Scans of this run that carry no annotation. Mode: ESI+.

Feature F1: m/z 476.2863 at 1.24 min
99.132: 3
111.109: 3
113.073: 7
123.115: 6
139.036: 3
141.067: 2
157.048: 5
169.090: 4
232.183: 2
257.180: 2
269.252: 2
271.116: 3
303.154: 3
329.226: 2
346.167: 10
381.316: 3
395.296: 3
399.290: 10
401.168: 3
409.335: 3
413.376: 3
416.214: 5
425.319: 3
431.335: 3
440.338: 3
441.243: 17
457.724: 2
459.169: 100

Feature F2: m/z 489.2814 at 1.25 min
123.054: 7
245.151: 6
283.218: 6
285.251: 7
299.196: 7
303.254: 10
327.072: 8
341.222: 9
357.202: 8
359.267: 16
369.213: 7
371.361: 7
385.245: 13
389.275: 7
391.015: 10
401.246: 15
412.302: 6
413.299: 11
429.222: 22
431.333: 13
443.297: 7
445.264: 7
453.425: 11
454.325: 26
470.426: 7
471.329: 72
472.274: 100
480.785: 67

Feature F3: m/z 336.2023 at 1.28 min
97.115: 9
99.103: 5
101.043: 8
111.142: 5
113.076: 5
115.154: 13
123.016: 5
141.116: 5
157.179: 4
168.157: 3
185.099: 3
222.186: 7
236.260: 3
243.260: 4
248.250: 8
249.218: 4
269.259: 3
276.157: 10
277.207: 5
278.220: 10
285.160: 5
290.289: 3
292.284: 4
294.165: 3
300.219: 7
301.183: 10
318.272: 100
319.146: 44

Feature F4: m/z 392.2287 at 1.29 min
97.132: 12
99.052: 20
101.110: 9
109.072: 6
111.100: 8
113.060: 28
115.056: 14
123.045: 9
125.003: 8
127.017: 8
141.170: 6
149.101: 6
155.060: 5
157.027: 25
169.120: 6
171.004: 8
187.131: 6
262.192: 9
315.127: 5
329.066: 12
332.222: 8
346.295: 5
348.212: 5
356.018: 7
357.178: 37
374.188: 56
375.174: 100
392.228: 55

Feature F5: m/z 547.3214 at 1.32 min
269.124: 10
287.080: 10
299.239: 10
308.950: 12
329.221: 10
331.219: 13
341.257: 11
343.256: 14
357.072: 11
377.236: 11
417.243: 72
427.318: 11
433.218: 13
443.310: 11
447.292: 12
448.965: 17
459.327: 26
470.075: 23
471.318: 15
473.236: 15
487.285: 31
489.330: 26
496.321: 11
503.192: 18
511.256: 20
512.353: 34
529.273: 100
530.277: 96

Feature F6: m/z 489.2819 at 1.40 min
125.090: 6
197.167: 6
267.195: 7
270.177: 7
283.128: 13
299.079: 12
331.215: 7
347.299: 7
357.193: 15
359.174: 18
369.258: 8
375.250: 7
401.218: 14
412.181: 8
415.267: 15
425.276: 6
429.299: 17
431.215: 16
438.247: 6
443.318: 6
445.360: 10
453.257: 9
454.303: 26
461.222: 6
470.134: 6
471.243: 100
472.310: 80
480.883: 80

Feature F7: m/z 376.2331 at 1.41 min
95.125: 3
97.040: 13
99.024: 31
101.118: 4
109.025: 5
113.000: 10
115.092: 8
123.038: 5
125.092: 4
137.006: 3
141.126: 4
157.087: 41
169.066: 10
171.138: 5
183.143: 4
193.116: 3
215.109: 5
246.164: 3
271.227: 3
299.238: 4
301.058: 3
313.152: 8
317.033: 2
325.116: 4
331.307: 4
341.144: 31
358.095: 25
359.161: 100

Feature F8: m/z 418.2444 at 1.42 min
123.099: 11
163.126: 6
207.159: 7
211.091: 5
235.106: 7
247.263: 7
261.164: 5
263.292: 6
275.025: 11
289.091: 10
303.254: 6
307.375: 5
319.107: 5
327.228: 6
342.181: 11
345.221: 7
347.198: 8
355.327: 5
359.219: 23
361.427: 12
363.370: 5
373.395: 8
375.318: 6
377.311: 8
383.439: 16
384.305: 5
401.229: 100
402.190: 57

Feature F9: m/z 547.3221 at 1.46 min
123.103: 11
169.134: 8
341.194: 13
343.234: 10
347.182: 14
355.173: 9
357.215: 8
374.293: 8
417.200: 53
427.252: 9
447.328: 10
459.258: 18
470.267: 8
471.322: 8
484.338: 12
487.298: 26
488.770: 9
489.445: 26
494.335: 8
501.360: 14
503.457: 12
511.367: 15
512.325: 59
528.471: 12
529.366: 100
530.294: 62
532.375: 8
538.739: 10

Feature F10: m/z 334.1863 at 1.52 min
97.099: 37
99.063: 14
101.092: 36
109.148: 16
111.120: 11
113.085: 22
115.107: 17
123.123: 15
124.862: 11
141.099: 7
149.101: 22
157.014: 16
167.006: 26
169.125: 30
171.119: 37
183.085: 11
187.204: 6
199.234: 8
207.093: 8
214.985: 6
225.268: 6
246.191: 9
267.199: 7
274.254: 6
298.284: 6
299.177: 19
316.186: 54
317.175: 100

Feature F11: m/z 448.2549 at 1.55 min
99.074: 19
111.094: 10
113.069: 16
115.157: 13
123.110: 17
125.006: 7
127.055: 6
139.130: 5
141.167: 9
157.151: 13
165.188: 6
169.187: 23
187.216: 6
204.104: 9
227.216: 5
243.186: 5
318.246: 36
371.242: 13
374.268: 5
381.279: 7
385.264: 8
388.250: 6
397.306: 5
403.304: 7
413.201: 24
429.361: 6
430.385: 35
431.209: 100

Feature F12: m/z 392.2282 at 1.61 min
95.119: 6
97.129: 15
99.060: 26
101.045: 13
111.137: 8
113.148: 27
115.144: 19
123.167: 14
127.135: 8
141.138: 7
149.050: 11
157.072: 27
167.062: 7
169.198: 8
171.113: 9
199.124: 6
219.213: 5
262.273: 10
314.973: 7
329.334: 9
332.284: 12
341.288: 9
347.217: 5
356.249: 10
357.233: 32
373.253: 10
374.270: 48
375.181: 100

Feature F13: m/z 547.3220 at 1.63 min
123.114: 11
153.023: 8
197.110: 9
253.171: 9
285.145: 11
311.236: 8
343.235: 11
357.331: 9
359.224: 14
361.246: 9
373.341: 10
417.347: 50
427.374: 8
433.177: 16
449.271: 11
459.308: 20
470.310: 20
471.362: 14
473.296: 13
484.449: 8
487.348: 40
489.420: 28
503.355: 21
511.301: 9
512.346: 41
529.337: 100
530.347: 80
538.403: 11

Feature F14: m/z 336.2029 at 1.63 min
97.065: 100
101.060: 59
102.952: 37
115.075: 45
123.080: 89
138.091: 56
153.146: 39
164.106: 51
171.995: 45
205.849: 43
222.150: 53
318.209: 87
318.243: 42

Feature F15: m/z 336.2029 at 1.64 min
95.080: 7
97.122: 19
101.130: 11
109.149: 8
111.110: 9
113.127: 16
123.146: 12
125.048: 6
141.110: 7
151.070: 5
159.098: 5
189.171: 8
201.056: 6
204.106: 9
222.265: 13
245.215: 10
248.312: 7
269.156: 6
273.102: 6
276.209: 14
277.080: 5
278.211: 19
285.169: 11
294.233: 7
300.098: 12
301.163: 14
318.209: 100
319.182: 58

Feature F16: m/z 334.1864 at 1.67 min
97.075: 25
99.101: 30
101.011: 26
109.077: 16
111.133: 7
113.120: 16
115.082: 26
123.154: 16
125.071: 5
131.085: 7
141.142: 11
149.066: 14
155.089: 8
157.131: 14
167.120: 12
169.159: 17
171.056: 26
199.245: 5
215.166: 14
241.141: 6
243.192: 6
271.259: 6
274.220: 10
276.032: 9
292.187: 5
299.205: 9
316.198: 52
317.145: 100

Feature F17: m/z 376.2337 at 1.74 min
97.050: 10
99.014: 35
101.018: 4
109.128: 6
111.059: 4
113.095: 10
115.117: 5
122.993: 7
125.044: 3
127.084: 3
137.108: 4
143.129: 4
153.202: 4
157.005: 43
169.151: 10
171.073: 6
181.094: 4
215.112: 4
240.934: 3
246.205: 4
299.183: 10
313.234: 5
316.288: 4
331.234: 5
340.246: 4
341.170: 34
358.177: 25
359.141: 100

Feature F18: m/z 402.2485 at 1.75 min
110.961: 6
195.124: 7
213.181: 6
249.014: 6
255.129: 10
271.052: 10
273.203: 8
283.218: 16
284.357: 6
291.119: 6
303.095: 6
305.226: 8
315.325: 10
326.196: 11
327.312: 7
329.224: 20
340.237: 9
343.021: 23
357.258: 9
358.188: 12
359.114: 9
361.245: 8
367.298: 16
368.150: 13
375.096: 9
384.289: 6
385.203: 100
386.255: 74

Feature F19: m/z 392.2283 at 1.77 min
97.123: 18
99.102: 28
109.073: 8
111.059: 12
113.023: 26
115.131: 11
123.143: 12
125.137: 7
127.021: 11
139.143: 5
148.953: 5
152.980: 5
157.041: 31
167.029: 6
169.148: 9
171.100: 12
201.125: 7
262.179: 9
279.192: 7
280.230: 9
329.162: 10
332.167: 9
341.133: 10
347.270: 9
356.268: 8
357.187: 30
374.278: 62
375.133: 100

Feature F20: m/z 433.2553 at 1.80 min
97.136: 12
113.050: 15
115.140: 8
123.093: 13
124.956: 9
137.108: 4
139.170: 6
141.072: 10
151.106: 6
153.107: 5
157.108: 18
169.180: 9
171.055: 6
181.136: 6
229.224: 5
303.007: 5
304.294: 13
343.281: 5
346.391: 5
357.289: 9
367.272: 5
371.157: 8
374.306: 7
383.320: 8
389.227: 8
399.236: 33
416.415: 26
417.244: 100

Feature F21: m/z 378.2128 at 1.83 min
85.108: 19
97.115: 30
99.052: 83
101.127: 34
109.148: 12
111.096: 27
113.112: 53
115.021: 82
123.078: 33
125.061: 14
139.161: 21
141.106: 47
142.135: 23
147.141: 14
152.998: 14
155.119: 21
157.133: 58
159.192: 15
165.137: 12
171.171: 14
206.229: 14
231.071: 28
248.164: 51
271.341: 13
318.296: 30
343.216: 25
360.317: 100
361.177: 80

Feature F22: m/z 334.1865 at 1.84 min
73.066: 8
99.133: 27
101.075: 30
109.050: 21
111.096: 7
113.008: 27
115.024: 31
121.128: 7
123.065: 12
125.105: 8
139.110: 12
149.105: 14
153.151: 10
155.170: 10
156.983: 14
167.146: 16
169.155: 26
171.059: 46
204.056: 7
205.114: 6
225.107: 6
257.239: 11
271.166: 7
274.276: 24
288.184: 12
299.271: 23
316.265: 51
317.157: 100

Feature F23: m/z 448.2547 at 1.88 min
97.057: 11
99.099: 12
101.080: 5
109.098: 12
111.097: 5
113.053: 15
115.079: 14
121.153: 5
123.013: 12
127.077: 5
137.072: 5
141.152: 7
157.013: 9
165.205: 5
167.121: 6
169.136: 27
171.096: 5
181.139: 6
187.098: 8
204.096: 8
318.187: 31
371.333: 9
388.311: 9
397.202: 7
403.285: 7
413.280: 25
430.232: 22
431.178: 100

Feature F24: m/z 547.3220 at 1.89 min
229.090: 9
267.179: 10
287.215: 9
303.138: 9
333.159: 12
357.280: 18
361.313: 9
399.168: 10
415.140: 11
417.305: 43
427.239: 13
443.333: 9
447.163: 10
449.036: 21
459.346: 14
470.423: 11
473.282: 11
484.391: 10
487.196: 34
489.361: 24
494.346: 9
501.351: 16
503.266: 22
511.424: 17
512.282: 35
529.253: 100
530.208: 65
538.668: 11

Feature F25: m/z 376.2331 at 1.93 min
97.132: 14
99.035: 37
101.140: 4
109.075: 4
111.039: 8
113.038: 12
115.076: 9
121.123: 3
123.042: 7
125.082: 4
137.123: 3
141.087: 9
153.120: 4
157.088: 48
169.135: 10
171.121: 3
213.092: 3
246.235: 4
285.038: 3
299.164: 10
301.216: 4
316.216: 8
325.161: 3
331.252: 4
340.126: 3
341.157: 42
358.156: 17
359.113: 100

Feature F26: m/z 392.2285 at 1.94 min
99.013: 30
101.130: 13
111.127: 10
113.061: 33
115.141: 12
123.130: 12
125.105: 8
127.028: 7
141.096: 9
157.146: 30
167.068: 6
169.200: 10
171.062: 8
228.875: 8
262.176: 10
305.242: 7
325.279: 6
329.133: 11
332.215: 9
334.278: 7
341.162: 12
347.266: 8
357.126: 43
373.364: 7
374.261: 67
375.137: 100
384.127: 8
392.230: 88

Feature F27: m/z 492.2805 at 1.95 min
111.038: 19
113.106: 21
121.146: 8
123.054: 13
124.969: 10
127.047: 9
139.118: 8
141.068: 9
157.105: 16
181.183: 7
185.165: 8
215.132: 8
257.236: 7
271.172: 7
287.238: 7
319.171: 7
362.165: 48
404.341: 8
415.299: 8
417.176: 11
429.315: 8
432.255: 21
441.256: 9
456.238: 9
457.183: 39
474.158: 59
475.198: 100
492.277: 86

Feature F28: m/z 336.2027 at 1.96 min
95.033: 32
97.064: 74
115.075: 67
123.081: 53
131.071: 57
131.823: 30
137.096: 42
138.092: 43
162.128: 36
204.139: 53
222.149: 56
222.238: 33
261.105: 34
318.172: 57
318.208: 100

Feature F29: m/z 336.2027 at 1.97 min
97.128: 6
98.961: 7
101.056: 9
109.015: 8
111.102: 10
113.106: 14
115.058: 19
123.141: 14
131.169: 5
137.095: 4
157.092: 6
165.151: 6
166.203: 4
167.158: 4
205.188: 6
218.193: 6
222.235: 11
248.178: 7
269.324: 5
273.236: 5
276.097: 15
277.254: 5
278.182: 11
290.281: 10
300.265: 13
301.201: 9
318.239: 100
319.115: 51

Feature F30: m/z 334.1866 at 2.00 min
81.116: 5
97.106: 27
98.983: 11
101.101: 23
109.100: 13
113.012: 22
115.121: 14
123.033: 9
131.016: 5
139.026: 7
141.120: 11
149.083: 18
155.145: 13
157.059: 25
165.150: 6
167.094: 11
169.081: 30
171.106: 29
187.078: 6
204.049: 8
270.058: 5
271.158: 11
289.142: 4
290.154: 5
299.181: 12
306.370: 6
316.127: 47
317.100: 100

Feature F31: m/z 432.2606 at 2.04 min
97.121: 3
99.063: 5
111.064: 5
113.063: 5
115.139: 2
123.106: 5
127.101: 3
141.073: 2
152.997: 4
157.057: 5
171.099: 3
185.187: 2
285.153: 2
302.166: 5
323.030: 2
327.217: 2
355.167: 4
369.259: 3
381.279: 5
386.916: 3
397.257: 13
414.305: 10
415.216: 100

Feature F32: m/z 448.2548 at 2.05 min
97.106: 11
99.020: 12
101.137: 6
109.114: 9
111.143: 6
113.048: 10
115.036: 14
123.071: 13
125.049: 9
127.114: 5
137.126: 5
139.133: 6
141.084: 7
155.042: 7
157.105: 15
169.057: 21
187.175: 8
204.094: 9
227.224: 5
318.234: 28
371.293: 11
381.229: 7
388.194: 6
397.252: 6
403.273: 5
413.094: 33
430.248: 20
431.188: 100

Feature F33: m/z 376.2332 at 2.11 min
97.061: 9
98.974: 35
101.053: 5
109.015: 5
111.004: 7
113.069: 9
115.143: 7
123.038: 9
139.116: 4
141.100: 6
153.081: 4
155.055: 4
157.061: 48
169.045: 8
171.110: 3
180.855: 4
185.069: 4
215.133: 4
246.211: 4
299.276: 6
300.979: 5
313.106: 6
316.089: 3
317.126: 3
331.251: 6
341.139: 41
358.280: 23
359.118: 100

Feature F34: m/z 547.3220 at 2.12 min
123.162: 9
245.117: 13
283.282: 10
303.165: 9
343.274: 9
359.236: 10
373.018: 9
374.228: 10
375.367: 15
399.272: 9
415.236: 9
417.309: 54
427.256: 9
443.334: 9
447.111: 13
449.138: 17
459.276: 10
471.308: 9
473.359: 17
487.317: 40
489.286: 25
502.731: 11
503.380: 11
512.322: 25
529.220: 100
530.194: 72
536.415: 9
541.676: 10

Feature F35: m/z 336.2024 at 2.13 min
97.105: 12
99.112: 9
101.033: 11
111.139: 5
113.062: 10
115.121: 9
123.114: 7
125.059: 5
131.123: 4
137.114: 4
157.054: 4
162.206: 4
164.081: 6
189.133: 5
201.083: 7
204.202: 7
222.060: 11
248.251: 5
251.129: 5
276.087: 12
278.232: 11
285.216: 5
291.118: 5
292.100: 5
300.332: 12
301.059: 8
318.227: 100
319.104: 44

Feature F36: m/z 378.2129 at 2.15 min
85.086: 24
99.036: 85
101.113: 42
111.093: 51
113.080: 55
115.088: 100
123.050: 66
131.097: 13
137.107: 29
139.121: 18
141.058: 46
142.122: 25
155.159: 21
157.116: 68
159.128: 21
171.140: 19
191.205: 22
220.227: 13
248.211: 85
262.102: 14
311.266: 21
315.220: 13
318.145: 14
333.179: 14
342.677: 27
343.296: 21
360.098: 73
361.278: 98

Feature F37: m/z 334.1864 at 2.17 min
97.136: 26
99.101: 18
111.128: 16
113.099: 27
115.128: 19
123.138: 12
127.039: 7
141.127: 9
149.079: 13
155.192: 7
157.165: 23
167.202: 24
169.126: 21
171.114: 36
183.144: 9
187.192: 7
204.196: 9
205.198: 6
215.226: 11
228.846: 6
239.221: 5
257.251: 9
267.312: 10
274.174: 8
292.733: 7
299.188: 7
316.314: 51
317.163: 100

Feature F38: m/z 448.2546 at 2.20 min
97.098: 14
99.031: 15
101.095: 8
109.124: 11
111.099: 7
113.123: 13
115.010: 17
123.135: 12
125.043: 6
127.130: 7
137.118: 6
139.140: 7
141.112: 11
155.083: 7
157.154: 17
165.118: 6
169.102: 29
181.097: 6
187.059: 9
204.206: 7
243.150: 6
301.168: 7
318.191: 35
371.137: 13
397.300: 7
413.176: 34
430.302: 34
431.223: 100

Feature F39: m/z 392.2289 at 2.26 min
97.118: 15
99.082: 23
109.151: 8
111.097: 15
113.004: 21
115.118: 14
123.124: 11
124.998: 6
131.075: 5
137.115: 6
139.081: 5
141.131: 6
149.135: 11
157.071: 18
169.190: 8
171.217: 9
262.278: 15
315.118: 5
329.174: 14
332.362: 5
341.147: 9
346.218: 8
347.251: 4
348.234: 5
356.175: 16
357.188: 25
374.269: 60
375.149: 100

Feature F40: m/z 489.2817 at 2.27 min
123.066: 7
183.068: 5
255.058: 9
270.269: 6
271.134: 5
283.207: 7
329.268: 8
341.283: 9
347.283: 5
357.268: 9
359.186: 19
361.305: 5
377.211: 5
391.066: 6
401.254: 13
412.346: 6
415.280: 6
429.077: 19
431.245: 18
443.248: 11
445.311: 11
453.313: 10
454.271: 17
457.256: 10
459.161: 5
471.263: 100
472.364: 78
480.883: 68

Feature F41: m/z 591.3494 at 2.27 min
97.065: 3
99.044: 2
123.042: 3
180.102: 7
301.155: 8
303.172: 3
343.166: 100
344.170: 4
466.234: 15
467.240: 9

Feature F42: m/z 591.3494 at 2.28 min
301.132: 20
303.228: 15
329.175: 10
343.175: 64
347.286: 12
387.344: 8
401.086: 10
403.278: 12
405.155: 10
418.316: 10
461.316: 46
466.263: 72
467.321: 29
468.246: 22
470.980: 14
487.391: 9
503.411: 13
515.444: 9
517.363: 8
531.332: 31
533.371: 21
545.420: 12
547.388: 14
555.293: 13
556.393: 23
573.258: 100
574.378: 52
582.193: 11

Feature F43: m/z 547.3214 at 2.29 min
282.951: 4
301.239: 6
309.206: 4
340.920: 4
356.900: 4
359.206: 4
401.382: 4
415.261: 4
417.242: 24
443.367: 5
447.213: 5
449.092: 4
459.304: 9
471.317: 4
473.262: 5
484.364: 4
487.259: 11
489.249: 8
501.348: 5
502.336: 4
503.358: 9
511.227: 5
512.388: 11
515.241: 7
529.265: 100
530.257: 68
538.806: 4
547.326: 99

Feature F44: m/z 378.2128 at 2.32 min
85.070: 14
97.068: 48
99.024: 51
101.101: 27
109.129: 12
111.104: 14
113.128: 31
115.069: 32
123.051: 34
125.036: 10
137.062: 12
139.121: 16
141.090: 37
142.126: 22
155.193: 10
157.044: 45
159.207: 15
165.054: 8
169.106: 8
248.209: 26
315.340: 18
318.259: 20
332.345: 9
343.307: 38
350.191: 8
359.201: 14
360.198: 100
361.147: 99

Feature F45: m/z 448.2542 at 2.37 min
97.119: 15
99.063: 15
101.079: 8
111.031: 8
113.095: 10
115.143: 15
123.058: 16
143.071: 7
157.092: 16
169.082: 25
171.157: 6
187.116: 10
204.167: 11
229.163: 7
301.272: 7
318.220: 37
355.313: 6
371.136: 16
373.306: 6
381.301: 7
385.349: 7
388.327: 8
397.162: 8
403.299: 11
413.219: 25
430.408: 57
431.221: 100
448.258: 54

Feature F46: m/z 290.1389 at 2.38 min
168.104: 62
169.099: 11
185.116: 5
227.042: 16
255.240: 5
271.308: 3
272.303: 14
273.131: 100

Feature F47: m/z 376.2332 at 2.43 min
99.020: 32
101.033: 4
109.142: 5
111.094: 8
113.029: 9
115.043: 5
123.068: 7
125.069: 4
127.041: 4
139.116: 3
141.048: 7
157.010: 44
169.085: 7
171.184: 3
227.052: 4
246.198: 4
299.188: 5
301.195: 3
313.220: 5
316.239: 3
331.183: 5
340.211: 4
341.169: 34
348.189: 3
357.388: 5
358.346: 32
359.194: 100
376.232: 37

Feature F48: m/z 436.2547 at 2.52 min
97.115: 19
99.068: 36
113.127: 22
123.118: 19
141.130: 18
157.051: 36
305.288: 15
306.154: 19
321.263: 36
322.223: 27
323.175: 18
335.329: 16
336.321: 17
347.173: 15
348.215: 21
349.183: 22
373.347: 17
375.352: 23
376.218: 33
377.192: 25
378.265: 15
379.246: 15
380.278: 15
400.331: 16
401.224: 38
417.320: 43
418.331: 100
419.305: 79

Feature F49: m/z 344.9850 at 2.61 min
213.172: 3
262.987: 100
285.172: 4
327.195: 10
328.185: 4

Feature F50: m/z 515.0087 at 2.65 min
104.992: 24
123.042: 2
186.996: 100
268.918: 4
268.999: 85

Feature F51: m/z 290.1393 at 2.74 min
168.094: 47
169.130: 3
227.050: 4
255.154: 1
272.168: 4
273.151: 20
290.144: 100

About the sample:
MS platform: LTQ Velos ETD
Study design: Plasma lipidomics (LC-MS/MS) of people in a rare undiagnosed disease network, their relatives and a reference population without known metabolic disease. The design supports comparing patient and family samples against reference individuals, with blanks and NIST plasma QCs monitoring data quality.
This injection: method: LC-MS/MS lipidomics positive mode; run type: pooled QC
Title: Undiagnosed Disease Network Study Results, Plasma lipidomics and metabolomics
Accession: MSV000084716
